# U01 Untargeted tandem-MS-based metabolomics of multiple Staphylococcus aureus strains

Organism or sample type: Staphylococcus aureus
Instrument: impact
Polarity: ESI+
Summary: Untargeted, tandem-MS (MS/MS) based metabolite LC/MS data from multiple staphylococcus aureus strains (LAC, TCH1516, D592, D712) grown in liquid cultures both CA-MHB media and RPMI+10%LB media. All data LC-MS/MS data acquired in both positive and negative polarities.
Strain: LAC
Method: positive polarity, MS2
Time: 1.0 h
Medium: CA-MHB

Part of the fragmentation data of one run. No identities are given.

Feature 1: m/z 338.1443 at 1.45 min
<245.076, 100>
<199.072, 75>
<217.083, 65>
<181.060, 65>
<227.066, 65>
<102.053, 50>
<130.049, 37>
<84.043, 30>
<148.059, 25>
<187.106, 16>

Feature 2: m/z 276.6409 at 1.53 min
<110.069, 100>
<120.078, 43>
<167.082, 15>
<227.113, 14>
<231.111, 13>
<82.063, 11>
<139.084, 10>
<83.059, 9>
<169.130, 8>
<111.066, 8>

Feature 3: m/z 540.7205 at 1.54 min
<201.121, 100>
<130.047, 25>
<147.075, 20>
<185.053, 17>
<229.116, 16>
<262.100, 14>
<245.076, 13>
<202.125, 12>
<156.100, 12>
<227.064, 11>

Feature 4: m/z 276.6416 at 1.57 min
<110.069, 100>
<120.079, 14>
<227.113, 13>
<111.072, 9>
<185.091, 9>
<128.070, 9>
<139.084, 8>
<231.120, 6>
<156.074, 6>
<169.116, 5>

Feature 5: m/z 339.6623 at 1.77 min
<235.080, 100>
<304.101, 46>
<322.111, 20>
<190.057, 20>
<217.072, 17>
<294.116, 14>
<305.103, 12>
<236.083, 11>
<193.069, 10>
<189.075, 9>

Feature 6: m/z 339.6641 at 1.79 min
<235.080, 100>
<304.104, 35>
<322.112, 21>
<217.071, 17>
<190.060, 16>
<236.083, 13>
<130.047, 12>
<193.070, 12>
<189.075, 12>
<294.118, 11>

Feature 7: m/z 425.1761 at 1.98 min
<203.101, 100>
<346.122, 67>
<231.097, 66>
<245.075, 64>
<134.043, 48>
<251.137, 30>
<217.080, 30>
<227.065, 24>
<185.092, 19>
<140.069, 16>

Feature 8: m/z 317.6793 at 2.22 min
<136.074, 100>
<129.101, 88>
<227.100, 41>
<244.128, 35>
<130.048, 30>
<119.048, 28>
<210.158, 26>
<147.076, 25>
<256.164, 20>
<147.046, 16>

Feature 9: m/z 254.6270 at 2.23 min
<110.069, 100>
<227.112, 14>
<111.071, 10>
<93.043, 9>
<84.041, 7>
<209.103, 7>
<156.074, 7>
<181.106, 5>
<245.134, 4>

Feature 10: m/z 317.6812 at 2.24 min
<129.101, 100>
<136.074, 87>
<227.101, 37>
<130.048, 36>
<244.126, 32>
<84.080, 23>
<147.076, 19>
<210.156, 19>
<292.168, 16>
<247.146, 16>

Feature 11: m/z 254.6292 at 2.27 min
<110.069, 100>
<227.113, 18>
<84.042, 14>
<111.072, 13>
<181.110, 11>
<143.117, 9>
<83.059, 7>
<136.080, 5>
<234.126, 4>
<209.100, 4>

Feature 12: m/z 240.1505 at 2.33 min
<110.069, 100>
<178.132, 34>
<235.117, 21>
<190.131, 15>
<95.059, 12>
<93.045, 12>
<234.124, 11>
<166.057, 11>
<111.076, 11>
<156.073, 7>
